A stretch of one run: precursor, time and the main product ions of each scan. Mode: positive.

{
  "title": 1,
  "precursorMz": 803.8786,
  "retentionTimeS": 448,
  "mz": [70.068, 155.879, 167.055, 168.057, 176.169, 180.001, 253.907, 263.281, 268.179, 371.974, 372.725, 398.189, 404.198, 410.994, 422.865, 435.231, 437.200, 438.094, 440.147, 485.221, 661.363, 696.347],
  "y": [999, 250, 250, 250, 250, 250, 250, 250, 250, 250, 250, 250, 250, 250, 250, 500, 250, 250, 250, 500, 500, 500]
}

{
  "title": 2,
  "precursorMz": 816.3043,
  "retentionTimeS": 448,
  "mz": [136.077, 137.069, 189.862, 198.090, 209.895, 222.220, 258.109, 271.079, 283.068, 283.718, 284.977, 292.323, 328.192, 328.388, 394.200, 413.974, 415.210, 416.895, 419.088, 803.971, 804.238, 804.457],
  "y": [666, 333, 333, 333, 333, 333, 333, 999, 333, 333, 333, 333, 333, 333, 333, 333, 333, 333, 333, 666, 666, 999]
}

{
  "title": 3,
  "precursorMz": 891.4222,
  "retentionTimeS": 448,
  "mz": [152.973, 177.187, 195.953, 228.858, 238.180, 241.137, 242.024, 249.232, 257.115, 257.239, 262.035, 286.354, 340.330, 357.983, 364.203, 376.882, 385.233, 425.119, 467.256, 467.897, 804.182, 891.411],
  "y": [250, 250, 500, 250, 250, 250, 250, 250, 250, 250, 250, 250, 250, 250, 250, 250, 250, 250, 250, 250, 500, 999]
}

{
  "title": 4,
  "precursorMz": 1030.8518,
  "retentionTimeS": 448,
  "mz": [159.072, 170.917, 190.907, 198.113, 216.017, 233.145, 244.731, 254.922, 262.035, 354.186, 403.202, 502.138, 523.029, 533.923, 534.375, 542.966, 656.093, 671.296, 704.765, 791.428, 930.466, 932.847],
  "y": [500, 500, 500, 500, 500, 500, 500, 500, 500, 500, 500, 500, 500, 500, 500, 500, 500, 500, 500, 999, 999, 999]
}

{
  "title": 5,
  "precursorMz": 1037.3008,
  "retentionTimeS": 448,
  "mz": [279.753, 335.901, 356.101, 375.993, 398.430, 409.161, 461.459, 468.298, 483.656, 494.515, 538.910, 542.033, 565.887, 572.825, 614.377, 615.321, 630.039, 681.222, 804.222, 809.439, 813.527, 846.675],
  "y": [999, 999, 999, 999, 999, 999, 999, 999, 999, 999, 999, 999, 999, 999, 999, 999, 999, 999, 999, 999, 999, 999]
}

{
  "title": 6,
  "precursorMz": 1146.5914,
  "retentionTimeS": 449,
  "mz": [68.965, 136.085, 158.912, 300.190, 304.949, 321.148, 347.738, 387.789, 425.148, 436.915, 466.521, 534.888, 606.110, 639.781, 667.993, 671.052, 678.803, 755.047, 769.844, 794.685, 824.406, 1146.599],
  "y": [333, 333, 333, 333, 666, 333, 333, 333, 333, 333, 333, 333, 333, 333, 333, 333, 333, 333, 333, 333, 333, 999]
}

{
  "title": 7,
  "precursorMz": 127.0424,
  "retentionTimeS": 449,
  "mz": [41.040, 41.912, 43.019, 44.048, 46.043, 48.029, 50.056, 50.991, 55.058, 57.035, 59.043, 59.984, 61.066, 63.902, 68.053, 69.997, 72.915, 85.048, 88.951, 97.907, 98.930, 109.048],
  "y": [856, 856, 856, 856, 856, 856, 856, 856, 856, 856, 856, 856, 856, 856, 999, 999, 999, 999, 999, 999, 999, 999]
}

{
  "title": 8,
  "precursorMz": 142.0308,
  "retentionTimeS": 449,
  "mz": [44.050],
  "y": [999]
}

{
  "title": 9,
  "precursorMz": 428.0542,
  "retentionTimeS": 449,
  "mz": [136.065, 348.087],
  "y": [999, 105]
}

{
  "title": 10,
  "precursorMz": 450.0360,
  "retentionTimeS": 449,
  "mz": [67.029, 69.940, 97.031, 119.013, 120.973, 136.064, 155.895, 171.075, 178.040, 183.835, 184.083, 187.012, 198.987, 200.938, 202.085, 206.059, 216.997, 250.098, 296.962, 314.967, 330.071, 348.089],
  "y": [41, 41, 162, 81, 41, 924, 41, 41, 41, 41, 41, 41, 81, 999, 41, 41, 307, 282, 262, 122, 81, 203]
}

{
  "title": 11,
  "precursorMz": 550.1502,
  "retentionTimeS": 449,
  "mz": [76.041, 130.055, 136.047, 149.048, 169.043, 170.036, 177.042, 211.078, 231.049, 235.035, 243.054, 245.066, 271.031, 275.027, 288.081, 300.058, 306.091, 318.072, 346.068, 421.101, 475.108, 550.145],
  "y": [47, 47, 47, 47, 47, 47, 919, 179, 461, 79, 251, 150, 125, 228, 63, 63, 176, 112, 63, 999, 381, 149]
}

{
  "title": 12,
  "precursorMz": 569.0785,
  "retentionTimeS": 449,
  "mz": [136.067, 159.169, 177.036, 187.963, 206.054, 211.049, 231.051, 232.045, 235.028, 243.043, 272.040, 274.957, 290.043, 306.082, 348.087, 421.092, 422.114, 428.057, 475.117, 476.116, 494.128, 551.138],
  "y": [352, 64, 485, 64, 129, 64, 257, 129, 64, 193, 129, 64, 129, 193, 193, 523, 129, 999, 321, 129, 129, 129]
}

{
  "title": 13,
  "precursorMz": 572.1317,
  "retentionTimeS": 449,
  "mz": [84.078, 136.065, 158.068, 184.087, 195.075, 240.219, 264.776, 285.171, 295.110, 296.106, 299.022, 305.148, 330.071, 342.043, 349.809, 428.048, 443.088, 486.296, 528.152, 554.114, 555.104, 572.126],
  "y": [49, 49, 49, 49, 49, 49, 49, 49, 49, 98, 49, 49, 49, 49, 49, 147, 379, 98, 98, 98, 147, 999]
}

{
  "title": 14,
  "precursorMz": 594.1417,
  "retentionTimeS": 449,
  "mz": [136.039, 149.043, 170.031, 177.038, 184.072, 197.043, 211.078, 231.049, 235.030, 243.054, 245.063, 271.040, 275.029, 287.051, 288.071, 318.075, 346.071, 421.104, 475.120, 519.109, 550.145, 572.122],
  "y": [88, 88, 132, 858, 88, 88, 132, 450, 88, 219, 176, 88, 132, 88, 88, 132, 176, 999, 397, 132, 132, 176]
}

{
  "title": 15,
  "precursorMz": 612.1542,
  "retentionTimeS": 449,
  "mz": [130.053, 177.040, 211.078, 231.051, 235.028, 243.052, 245.068, 271.026, 275.025, 306.086, 318.072, 346.068, 421.101, 475.114, 550.151],
  "y": [21, 505, 39, 179, 23, 155, 59, 36, 91, 134, 71, 31, 999, 229, 298]
}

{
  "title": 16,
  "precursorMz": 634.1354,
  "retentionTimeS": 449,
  "mz": [177.040, 231.057, 243.052, 245.072, 275.029, 279.067, 296.098, 299.034, 306.084, 330.082, 421.101, 443.076, 475.108, 550.151, 554.118, 555.110, 572.133, 634.131],
  "y": [136, 42, 58, 25, 31, 25, 31, 25, 40, 78, 243, 199, 98, 177, 31, 25, 999, 69]
}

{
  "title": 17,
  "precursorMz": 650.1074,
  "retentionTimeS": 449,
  "mz": [184.078, 187.235, 188.011, 213.784, 219.867, 226.113, 243.024, 243.839, 248.153, 251.755, 330.071, 344.032, 346.060, 428.039, 443.091, 445.835, 459.071, 570.084, 572.139, 588.113, 632.101, 650.102],
  "y": [46, 46, 46, 46, 46, 46, 46, 46, 46, 46, 91, 137, 137, 91, 228, 91, 137, 91, 608, 999, 91, 91]
}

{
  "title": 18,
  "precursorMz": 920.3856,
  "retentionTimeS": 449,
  "mz": [136.074, 165.153, 184.108, 186.075, 187.970, 201.249, 204.094, 224.230, 248.135, 263.986, 275.953, 308.106, 350.172, 366.161, 433.219, 451.231, 588.123, 613.287, 650.325, 673.241, 841.489, 842.337],
  "y": [42, 85, 42, 42, 42, 42, 42, 42, 350, 85, 42, 127, 85, 85, 127, 999, 85, 170, 85, 251, 85, 85]
}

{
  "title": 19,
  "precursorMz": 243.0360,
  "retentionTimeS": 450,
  "mz": [43.021, 58.961, 68.050, 69.036, 70.071, 74.057, 80.919, 84.082, 85.081, 86.098, 96.049, 97.030, 98.985, 109.029, 116.018, 127.045, 153.099, 180.114, 184.079, 185.084, 193.029, 197.045],
  "y": [264, 132, 132, 132, 132, 132, 132, 264, 396, 264, 132, 264, 999, 264, 264, 264, 264, 264, 264, 264, 264, 264]
}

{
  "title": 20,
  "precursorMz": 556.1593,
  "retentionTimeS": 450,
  "mz": [98.985, 146.028, 156.050, 157.959, 177.195, 178.143, 181.072, 184.076, 185.021, 197.847, 198.153, 200.102, 201.052, 204.814, 206.963, 210.072, 212.110, 235.035, 249.070, 252.739, 427.106, 481.109],
  "y": [500, 500, 250, 250, 500, 250, 250, 250, 250, 250, 250, 250, 250, 250, 500, 250, 250, 500, 500, 500, 999, 500]
}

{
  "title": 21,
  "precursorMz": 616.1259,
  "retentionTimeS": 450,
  "mz": [136.062, 177.034, 179.044, 181.047, 193.070, 214.197, 233.052, 243.048, 307.093, 357.085, 419.896, 423.090, 425.096, 443.085, 495.231, 533.959, 554.131, 556.154, 572.133, 584.550, 592.870, 616.123],
  "y": [257, 386, 257, 257, 129, 129, 257, 257, 257, 257, 257, 515, 925, 686, 257, 257, 257, 257, 999, 257, 257, 515]
}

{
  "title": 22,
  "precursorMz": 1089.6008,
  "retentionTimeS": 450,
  "mz": [170.029, 211.151, 330.117, 342.256, 343.261, 428.054, 455.471, 470.972, 572.136, 680.415, 734.852, 876.752, 912.510, 949.060, 1003.893, 1076.324, 1076.591, 1082.603, 1082.848, 1083.191, 1086.375, 1086.602],
  "y": [158, 158, 158, 999, 158, 158, 158, 158, 158, 158, 158, 158, 158, 158, 158, 158, 158, 158, 158, 158, 158, 237]
}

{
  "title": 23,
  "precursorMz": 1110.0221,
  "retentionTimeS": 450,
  "mz": [152.055, 165.213, 247.103, 358.177, 379.865, 526.271, 565.202, 611.179, 631.804, 667.093, 708.052, 790.930, 815.207, 816.471, 829.534, 869.179, 919.729, 1012.045, 1086.403, 1089.560, 1099.864, 1110.015],
  "y": [144, 216, 144, 144, 144, 72, 144, 144, 144, 144, 144, 144, 144, 144, 144, 144, 144, 144, 144, 216, 144, 999]
}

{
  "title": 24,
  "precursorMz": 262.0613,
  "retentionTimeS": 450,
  "mz": [60.083, 71.076, 86.099, 158.956, 166.964, 184.975, 202.987, 244.054],
  "y": [40, 62, 392, 75, 36, 999, 76, 35]
}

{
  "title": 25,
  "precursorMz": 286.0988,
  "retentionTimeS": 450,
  "mz": [56.050, 60.081, 71.071, 78.983, 81.036, 86.099, 87.099, 104.108, 158.960, 166.961, 182.092, 182.994, 184.081, 184.971, 202.989, 206.125, 209.010, 227.026, 244.056, 262.066, 268.091, 286.100],
  "y": [21, 63, 42, 42, 21, 754, 21, 106, 63, 106, 42, 42, 42, 999, 85, 42, 353, 42, 42, 63, 106, 63]
}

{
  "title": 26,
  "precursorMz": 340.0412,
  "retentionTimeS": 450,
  "mz": [71.078, 80.050, 86.100, 98.986, 116.092, 118.089, 123.059, 124.999, 130.053, 142.959, 155.087, 178.946, 181.069, 184.083, 185.080, 209.014, 218.924, 236.934, 244.940, 262.954, 280.972, 322.029],
  "y": [70, 70, 485, 70, 35, 35, 35, 35, 70, 70, 70, 70, 70, 175, 215, 70, 70, 70, 70, 999, 175, 279]
}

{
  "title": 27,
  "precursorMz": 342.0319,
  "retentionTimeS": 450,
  "mz": [47.062, 69.036, 70.068, 71.068, 84.087, 86.100, 97.028, 104.112, 113.036, 132.064, 136.062, 162.955, 166.050, 174.018, 179.976, 181.071, 184.083, 184.984, 244.052, 262.961, 264.950, 324.030],
  "y": [44, 44, 89, 44, 44, 275, 935, 89, 133, 44, 44, 44, 44, 44, 44, 44, 44, 44, 999, 89, 222, 89]
}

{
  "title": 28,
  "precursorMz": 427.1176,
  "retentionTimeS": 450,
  "mz": [58.968, 86.097, 122.033, 130.051, 136.065, 137.069, 145.065, 177.038, 184.077, 184.967, 198.094, 231.050, 235.032, 244.048, 298.065, 298.172, 338.031, 347.038, 350.032, 368.040, 409.107, 427.118],
  "y": [22, 347, 109, 190, 87, 44, 44, 184, 44, 44, 65, 122, 65, 999, 146, 44, 44, 44, 208, 144, 87, 65]
}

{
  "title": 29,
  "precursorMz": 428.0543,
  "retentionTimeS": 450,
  "mz": [136.065, 348.081],
  "y": [999, 117]
}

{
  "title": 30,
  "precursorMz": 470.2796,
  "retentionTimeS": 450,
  "mz": [84.082, 97.028, 129.114, 130.055, 136.067, 163.031, 170.033, 184.077, 208.072, 220.071, 226.083, 238.080, 240.140, 243.050, 247.085, 269.065, 348.086, 355.249, 386.121, 416.138, 428.056, 470.280],
  "y": [560, 49, 49, 49, 999, 24, 24, 24, 49, 49, 49, 73, 49, 49, 49, 73, 97, 49, 49, 49, 49, 446]
}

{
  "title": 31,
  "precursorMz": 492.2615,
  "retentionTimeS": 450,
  "mz": [46.068, 84.095, 110.075, 126.058, 129.106, 132.085, 154.958, 164.927, 173.153, 183.790, 184.085, 185.084, 189.057, 191.105, 196.079, 222.796, 226.081, 272.154, 372.209, 449.882, 470.264, 492.258],
  "y": [76, 76, 76, 76, 76, 76, 76, 76, 76, 76, 152, 152, 76, 76, 76, 76, 76, 228, 152, 152, 228, 999]
}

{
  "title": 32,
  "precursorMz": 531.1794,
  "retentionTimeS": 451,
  "mz": [184.079],
  "y": [999]
}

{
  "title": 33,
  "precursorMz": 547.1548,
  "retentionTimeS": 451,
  "mz": [71.070, 80.083, 86.071, 88.941, 105.023, 114.931, 118.944, 145.045, 184.081, 219.265, 223.084, 243.065, 265.870, 269.139, 276.934, 302.874, 305.189, 305.816, 315.206, 320.956, 374.343, 386.251],
  "y": [22, 22, 22, 22, 22, 22, 22, 22, 999, 22, 22, 22, 22, 22, 22, 22, 22, 22, 22, 22, 22, 22]
}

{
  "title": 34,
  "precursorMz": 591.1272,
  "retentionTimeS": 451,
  "mz": [72.070, 76.904, 86.097, 97.012, 165.987, 184.083, 200.940, 206.064, 210.990, 226.041, 235.198, 235.996, 244.059, 250.105, 296.960, 408.053, 416.080, 450.049, 456.065, 475.132, 573.117, 591.125],
  "y": [73, 73, 146, 73, 73, 999, 73, 73, 73, 73, 73, 73, 219, 219, 146, 146, 146, 292, 146, 146, 292, 763]
}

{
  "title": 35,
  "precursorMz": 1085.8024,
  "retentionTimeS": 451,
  "mz": [183.156, 184.079, 204.088, 211.143, 237.807, 244.063, 254.713, 270.332, 285.242, 311.686, 337.282, 342.256, 343.255, 352.946, 355.136, 516.106, 524.862, 525.954, 539.284, 542.566, 578.824, 1017.918],
  "y": [250, 250, 250, 250, 250, 250, 250, 250, 250, 250, 250, 999, 749, 250, 250, 250, 250, 250, 250, 250, 250, 500]
}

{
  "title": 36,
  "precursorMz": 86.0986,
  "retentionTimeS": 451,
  "mz": [40.045, 41.043, 42.034, 43.018, 46.966, 53.930, 54.892, 56.052, 57.956, 58.067, 62.091, 63.962, 66.047, 66.919, 67.022, 69.075, 69.893, 70.064, 71.081, 71.934, 72.057, 86.097],
  "y": [428, 428, 428, 428, 428, 428, 428, 999, 428, 428, 428, 428, 428, 428, 428, 428, 428, 999, 500, 428, 500, 500]
}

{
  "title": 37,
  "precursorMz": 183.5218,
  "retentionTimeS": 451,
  "mz": [45.035, 56.050, 60.083, 71.075, 80.976, 86.099, 98.987, 104.109, 125.003, 166.070],
  "y": [105, 20, 97, 245, 27, 999, 543, 48, 832, 32]
}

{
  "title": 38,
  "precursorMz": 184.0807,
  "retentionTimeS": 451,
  "mz": [45.035, 60.083, 71.075, 80.976, 86.099, 98.987, 104.111, 125.005, 166.068, 184.079],
  "y": [137, 123, 281, 23, 980, 585, 57, 999, 34, 30]
}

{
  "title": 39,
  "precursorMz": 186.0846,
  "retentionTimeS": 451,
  "mz": [45.034, 56.051, 60.082, 71.075, 80.974, 86.099, 88.102, 98.987, 100.990, 104.112, 125.003, 126.006, 127.008, 166.068, 184.075, 186.083],
  "y": [38, 37, 96, 356, 33, 999, 25, 383, 100, 46, 789, 24, 185, 42, 22, 25]
}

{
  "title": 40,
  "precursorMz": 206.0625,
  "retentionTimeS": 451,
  "mz": [56.053, 57.036, 60.082, 69.038, 70.068, 71.075, 73.023, 81.039, 82.999, 85.065, 86.099, 86.997, 88.099, 91.865, 98.983, 100.993, 106.112, 111.008, 117.997, 127.010, 146.988, 150.069],
  "y": [32, 32, 65, 32, 65, 428, 32, 32, 65, 32, 999, 32, 32, 32, 32, 65, 32, 65, 32, 129, 97, 65]
}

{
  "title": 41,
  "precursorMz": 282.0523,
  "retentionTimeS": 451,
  "mz": [56.050, 60.083, 74.064, 81.039, 84.047, 85.033, 86.099, 97.031, 99.089, 101.121, 102.058, 103.039, 104.109, 112.077, 120.075, 125.003, 134.107, 136.062, 143.051, 144.034, 162.950, 184.075],
  "y": [76, 76, 76, 153, 76, 76, 229, 76, 76, 76, 76, 76, 229, 76, 153, 76, 76, 76, 76, 76, 999, 417]
}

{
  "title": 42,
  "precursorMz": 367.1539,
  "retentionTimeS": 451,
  "mz": [86.099, 104.109, 125.005, 184.079],
  "y": [49, 177, 24, 999]
}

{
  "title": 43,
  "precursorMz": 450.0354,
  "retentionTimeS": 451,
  "mz": [86.101, 97.030, 104.111, 125.002, 136.067, 184.081, 200.938, 216.991, 250.100, 296.969, 314.982, 450.031],
  "y": [64, 50, 187, 30, 40, 999, 377, 106, 152, 64, 30, 30]
}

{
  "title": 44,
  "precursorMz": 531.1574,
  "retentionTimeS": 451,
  "mz": [86.099, 184.079],
  "y": [25, 999]
}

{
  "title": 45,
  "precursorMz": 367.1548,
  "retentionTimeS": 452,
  "mz": [86.099, 104.111, 125.006, 184.081],
  "y": [71, 183, 30, 999]
}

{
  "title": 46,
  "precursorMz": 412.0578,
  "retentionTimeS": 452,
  "mz": [86.100, 104.111, 125.010, 136.065, 184.081, 216.099],
  "y": [30, 171, 23, 56, 999, 23]
}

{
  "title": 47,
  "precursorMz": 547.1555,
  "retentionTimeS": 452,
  "mz": [42.013, 86.098, 136.065, 142.028, 182.028, 184.079, 216.089, 264.120, 332.891, 511.795],
  "y": [36, 36, 36, 36, 36, 999, 36, 36, 36, 36]
}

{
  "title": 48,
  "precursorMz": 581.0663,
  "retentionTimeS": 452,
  "mz": [97.033, 97.978, 107.048, 112.058, 184.075, 209.057, 210.080, 227.084, 250.819, 256.828, 274.985, 293.011, 307.048, 335.169, 349.816, 405.029],
  "y": [999, 39, 39, 39, 77, 39, 39, 58, 39, 39, 39, 39, 123, 39, 39, 77]
}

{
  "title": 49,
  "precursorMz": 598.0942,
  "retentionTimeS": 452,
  "mz": [97.031, 227.075, 274.980, 292.994, 307.046, 405.026],
  "y": [999, 42, 107, 89, 89, 662]
}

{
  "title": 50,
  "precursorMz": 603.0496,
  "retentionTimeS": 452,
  "mz": [97.033, 200.938, 249.057, 296.967, 314.974, 329.025, 347.036, 405.026, 427.010],
  "y": [76, 34, 26, 27, 25, 48, 25, 84, 999]
}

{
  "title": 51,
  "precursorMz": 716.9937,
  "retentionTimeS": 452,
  "mz": [46.911, 182.179, 184.079, 193.248, 203.877, 240.169, 249.053, 296.969, 312.932, 314.974, 329.028, 348.782, 362.205, 362.999, 383.987, 427.004, 442.978, 460.985, 492.563, 510.493, 540.950, 619.014],
  "y": [59, 59, 59, 59, 59, 59, 59, 59, 59, 59, 59, 59, 29, 59, 59, 860, 999, 88, 59, 59, 212, 845]
}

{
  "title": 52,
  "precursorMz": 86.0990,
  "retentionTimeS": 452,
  "mz": [41.909, 42.019, 42.924, 43.041, 44.015, 44.944, 45.064, 48.006, 48.947, 50.068, 56.051, 56.946, 57.062, 58.068, 60.033, 60.907, 62.989, 63.884, 66.922, 68.959, 69.886, 71.083],
  "y": [171, 171, 171, 171, 200, 200, 200, 171, 171, 171, 999, 171, 171, 200, 171, 171, 171, 171, 171, 171, 171, 200]
}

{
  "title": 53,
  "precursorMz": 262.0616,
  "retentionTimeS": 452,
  "mz": [60.082, 71.075, 86.099, 158.958, 166.962, 184.975, 202.983, 244.046],
  "y": [35, 55, 373, 83, 32, 999, 61, 34]
}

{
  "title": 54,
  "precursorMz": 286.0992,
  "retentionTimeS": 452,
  "mz": [60.084, 71.075, 86.099, 104.108, 158.956, 166.070, 166.959, 176.970, 182.086, 184.975, 202.983, 206.135, 209.012, 215.839, 227.024, 244.050, 262.057, 268.086],
  "y": [64, 64, 847, 64, 102, 32, 92, 48, 48, 999, 140, 32, 476, 32, 32, 48, 48, 64]
}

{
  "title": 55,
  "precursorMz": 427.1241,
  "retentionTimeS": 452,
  "mz": [72.087, 86.099, 97.033, 104.114, 130.051, 177.045, 184.973, 198.099, 198.985, 200.940, 202.797, 209.014, 231.053, 244.046, 249.057, 298.070, 338.036, 347.038, 350.029, 368.048, 409.107, 427.121],
  "y": [33, 186, 33, 50, 33, 50, 33, 33, 33, 83, 33, 33, 50, 999, 67, 50, 50, 67, 198, 225, 112, 50]
}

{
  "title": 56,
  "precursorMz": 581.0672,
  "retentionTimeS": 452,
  "mz": [66.051, 69.036, 71.090, 86.098, 97.031, 113.042, 127.091, 129.108, 137.066, 150.108, 158.887, 176.998, 209.057, 227.075, 244.048, 274.985, 292.991, 307.046, 325.058, 350.035, 368.064, 405.024],
  "y": [31, 63, 31, 31, 999, 63, 63, 31, 31, 31, 31, 63, 63, 94, 157, 126, 63, 94, 63, 94, 63, 157]
}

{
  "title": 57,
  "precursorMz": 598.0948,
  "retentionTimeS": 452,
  "mz": [97.031, 227.073, 274.985, 292.994, 307.043, 405.026],
  "y": [999, 33, 84, 74, 90, 636]
}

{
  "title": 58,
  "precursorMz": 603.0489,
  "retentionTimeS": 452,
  "mz": [97.031, 200.938, 249.055, 296.964, 314.974, 329.030, 347.044, 405.026, 427.010],
  "y": [90, 27, 26, 34, 24, 38, 22, 70, 999]
}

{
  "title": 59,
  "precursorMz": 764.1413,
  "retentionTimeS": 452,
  "mz": [184.079, 427.004],
  "y": [999, 46]
}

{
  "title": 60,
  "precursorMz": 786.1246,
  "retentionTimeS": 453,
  "mz": [184.079, 206.064, 530.120, 610.064],
  "y": [999, 25, 40, 67]
}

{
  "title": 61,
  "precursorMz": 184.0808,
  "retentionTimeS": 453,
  "mz": [45.036, 56.051, 60.084, 71.076, 80.977, 86.100, 98.989, 104.111, 125.005, 166.072, 184.083],
  "y": [102, 24, 126, 321, 32, 999, 541, 67, 953, 42, 33]
}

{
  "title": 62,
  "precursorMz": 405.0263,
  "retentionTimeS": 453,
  "mz": [56.051, 58.067, 60.083, 71.076, 80.975, 86.099, 97.031, 98.987, 104.109, 113.036, 125.005, 166.066, 184.077],
  "y": [42, 21, 112, 266, 46, 999, 515, 681, 37, 28, 865, 36, 38]
}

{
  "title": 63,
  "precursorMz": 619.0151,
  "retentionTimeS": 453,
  "mz": [97.031, 216.903, 265.030, 312.935, 328.938, 330.945, 363.007, 381.015, 392.939, 399.976, 442.978, 444.692, 445.309, 460.991, 542.382, 600.975, 619.010],
  "y": [350, 42, 28, 120, 70, 56, 56, 28, 28, 28, 999, 28, 28, 42, 28, 42, 70]
}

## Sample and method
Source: Homo sapiens
Acquired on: ABI Sciex 6600 TripleTOF
Study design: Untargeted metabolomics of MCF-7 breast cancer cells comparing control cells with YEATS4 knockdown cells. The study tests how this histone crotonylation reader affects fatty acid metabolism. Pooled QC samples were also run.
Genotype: wild type
Strain: MCF-7
Material: breast cancer cells
Sample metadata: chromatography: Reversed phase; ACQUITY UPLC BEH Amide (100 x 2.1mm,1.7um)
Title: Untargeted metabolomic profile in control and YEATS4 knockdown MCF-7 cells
